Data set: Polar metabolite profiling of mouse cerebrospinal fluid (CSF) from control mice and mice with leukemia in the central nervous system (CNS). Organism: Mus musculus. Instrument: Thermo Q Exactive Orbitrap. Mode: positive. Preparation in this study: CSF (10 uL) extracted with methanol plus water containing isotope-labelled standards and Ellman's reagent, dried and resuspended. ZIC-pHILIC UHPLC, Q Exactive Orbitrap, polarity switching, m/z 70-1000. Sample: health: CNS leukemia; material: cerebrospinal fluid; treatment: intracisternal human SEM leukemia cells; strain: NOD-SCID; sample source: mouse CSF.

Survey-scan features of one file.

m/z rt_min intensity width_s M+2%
127.058 11.25 2.3e5 73 -
227.065 11.25 2.0e5 38 -
387.064 11.25 1.8e5 10 -
291.129 11.28 1.3e6 11 -
304.076 11.28 2.1e5 6 -
191.164 11.28 1.9e5 16 -
367.035 11.28 1.9e5 13 -
368.117 11.30 2.4e6 22 -
280.065 11.30 1.0e6 18 -
359.069 11.30 8.4e5 13 -
335.071 11.30 4.7e5 14 -
331.065 11.30 3.7e5 27 -
221.149 11.30 3.4e5 11 -
520.128 11.30 3.3e5 14 -
374.070 11.30 2.7e5 25 -
380.080 11.30 2.6e5 27 -
302.048 11.30 2.4e5 18 -
447.123 11.30 2.1e5 13 -
287.086 11.30 1.9e5 13 -
164.055 11.33 7.9e5 18 -
382.144 11.33 4.5e5 11 -
177.050 11.33 4.1e5 11 -
343.065 11.33 2.5e5 19 -
472.128 11.33 2.2e5 67 -
283.055 11.36 3.7e5 16 -
218.102 11.36 2.1e5 27 -
241.154 11.36 1.5e5 26 -
349.087 11.36 1.5e5 8 -
305.097 11.38 1.8e6 13 -
127.039 11.38 2.4e5 70 -
277.066 11.41 1.2e6 19 -
350.155 11.41 1.1e6 13 -
334.087 11.41 9.6e5 13 -
247.055 11.41 9.5e5 13 -
375.113 11.41 9.2e5 13 -
394.096 11.41 4.3e5 110 -
333.042 11.41 2.7e5 29 -
327.080 11.41 2.4e5 11 -
362.118 11.41 1.9e5 6 -
414.101 11.41 1.7e5 14 -
360.112 11.44 1.6e6 13 -
365.068 11.44 1.0e6 13 -
307.065 11.44 8.3e5 13 -
470.093 11.44 3.5e5 37 -
430.096 11.44 3.1e5 91 -
205.154 11.44 2.9e5 19 -
328.065 11.44 2.8e5 77 -
325.075 11.44 2.5e5 8 -
427.094 11.44 2.5e5 10 -
243.049 11.44 2.3e5 8 -
355.096 11.44 1.7e5 14 -
618.046 11.44 1.5e5 13 -
264.071 11.46 1.7e6 30 -
388.144 11.46 1.3e6 11 -
242.641 11.46 4.7e5 19 -
249.071 11.46 4.2e5 13 -
332.060 11.46 3.0e5 37 -
709.932 11.46 2.4e5 40 -
315.081 11.46 2.3e5 77 -
87.055 11.46 1.8e5 37 -
234.076 11.49 5.6e5 11 -
362.070 11.49 3.1e5 59 -
182.090 11.49 2.9e5 61 -
211.071 11.49 2.8e5 110 -
710.076 11.49 2.8e5 29 -
214.118 11.49 2.6e5 42 -
205.081 11.49 2.5e5 21 -
170.092 11.49 2.4e5 90 -
710.218 11.49 2.3e5 11 -
148.087 11.49 2.2e5 27 -
349.123 11.49 1.7e5 34 -
319.112 11.49 1.7e5 11 -
229.045 11.52 3.4e5 26 -
235.092 11.52 2.8e5 27 -
252.992 11.54 2.4e6 8 -
247.092 11.54 2.1e6 8 -
181.008 11.54 2.0e6 8 -
219.097 11.54 1.2e6 8 -
277.102 11.54 1.0e6 8 -
189.087 11.54 9.5e5 10 -
228.047 11.54 7.4e5 13 -
217.081 11.54 6.5e5 10 -
159.076 11.54 5.9e5 11 -
251.101 11.54 3.4e5 16 -
294.053 11.54 3.0e5 13 -
256.092 11.54 2.7e5 14 -
161.092 11.54 2.6e5 43 -
187.071 11.54 2.6e5 24 -
154.097 11.54 2.3e5 69 -
286.139 11.54 2.3e5 21 -
305.049 11.54 2.0e5 16 -
342.138 11.57 2.5e6 5 -
173.092 11.57 2.4e6 8 -
309.128 11.57 1.7e6 6 -
143.081 11.57 1.6e6 11 -
263.123 11.57 1.2e6 6 -
305.133 11.57 1.0e6 5 -
233.113 11.57 6.6e5 13 -
230.113 11.57 5.5e5 11 -
127.086 11.57 5.3e5 11 -
269.112 11.57 4.4e5 11 -
157.097 11.57 4.1e5 6 -
243.097 11.57 4.0e5 13 -
261.107 11.57 3.8e5 10 -
206.092 11.57 3.6e5 89 -
212.103 11.57 3.2e5 65 -
200.102 11.57 2.8e5 53 -
194.092 11.57 2.5e5 45 -
202.118 11.57 2.1e5 63 -
150.076 11.57 1.7e5 21 -
344.060 11.57 1.6e5 24 -
172.060 11.60 1.5e6 18 -
336.139 11.60 4.3e5 14 -
267.060 11.60 2.9e5 13 -
257.028 11.60 2.6e5 19 -
121.076 11.60 2.3e5 112 -
411.123 11.62 9.6e5 22 -
304.160 11.62 6.5e5 13 -
276.154 11.62 4.2e5 11 -
367.133 11.62 2.3e5 33 -
289.066 11.62 2.2e5 22 -
217.045 11.62 1.9e5 13 -
330.028 11.62 1.6e5 18 -
265.074 11.62 1.6e5 24 -
299.071 11.62 1.6e5 10 -
144.157 11.65 1.9e5 304 -
462.123 11.65 1.3e5 27 -
347.071 11.68 1.2e6 18 -
386.128 11.68 4.2e5 26 -
358.097 11.68 3.7e5 19 -
298.186 11.68 3.5e5 16 -
377.070 11.68 3.1e5 14 -
361.086 11.68 3.1e5 18 -
382.144 11.68 2.8e5 10 -
410.091 11.68 2.7e5 26 -
429.113 11.68 2.7e5 11 -
452.102 11.68 2.5e5 66 -
189.050 11.68 2.1e5 54 -
312.070 11.68 1.8e5 24 -
207.097 11.68 1.7e5 18 -
143.039 11.68 1.5e5 8 -
250.055 11.70 2.6e5 13 -
236.102 11.70 2.2e5 75 -
353.081 11.70 1.7e5 14 -
484.128 11.70 1.7e5 53 -
346.087 11.73 4.5e5 14 -
360.053 11.73 2.2e5 24 -
214.034 11.76 3.0e5 40 -
274.066 11.76 2.9e5 10 -
437.090 11.76 2.9e5 26 -
445.038 11.76 2.2e5 6 -
392.081 11.76 2.1e5 84 -
268.065 11.76 2.0e5 16 -
432.112 11.76 1.8e5 43 -
444.076 11.76 1.8e5 6 -
447.074 11.76 1.7e5 8 -
494.112 11.76 1.6e5 18 -
329.060 11.76 1.5e5 13 -
488.103 11.76 1.4e5 19 -
187.071 11.76 1.3e5 18 -
216.050 11.78 1.3e6 16 -
287.036 11.78 5.8e5 11 -
383.092 11.78 3.9e5 26 -
446.092 11.78 3.6e5 16 -
247.055 11.78 3.5e5 10 -
260.039 11.78 3.0e5 10 -
434.091 11.78 2.8e5 62 -
317.060 11.78 2.6e5 53 -
359.059 11.78 2.4e5 38 -
470.149 11.78 2.3e5 75 -
342.081 11.78 2.2e5 27 -
380.081 11.78 1.7e5 21 -
255.060 11.78 1.6e5 14 -
460.107 11.78 1.5e5 22 -
308.060 11.78 1.5e5 35 -
299.039 11.78 1.4e5 8 -
482.112 11.78 1.3e5 22 -
282.081 11.81 8.4e5 16 -
384.112 11.81 7.1e5 16 -
271.055 11.81 7.1e5 10 -
171.028 11.81 6.9e5 14 -
320.060 11.81 5.7e5 19 -
229.034 11.81 4.4e5 11 -
356.081 11.81 4.0e5 56 -
348.055 11.81 3.4e5 29 -
263.123 11.81 3.0e5 34 -
231.060 11.81 2.2e5 40 -
500.160 11.81 2.1e5 8 -
314.049 11.81 1.9e5 13 -
361.075 11.81 1.9e5 32 -
261.060 11.81 1.6e5 14 -
417.064 11.81 1.6e5 13 -
110.060 11.81 1.5e5 16 -
428.081 11.81 1.4e5 11 -
190.034 11.84 4.5e5 61 -
247.092 11.84 4.3e5 10 -
465.033 11.84 4.0e5 13 -
313.066 11.84 2.8e5 11 -
323.045 11.84 2.8e5 13 -
207.061 11.84 2.6e5 53 -
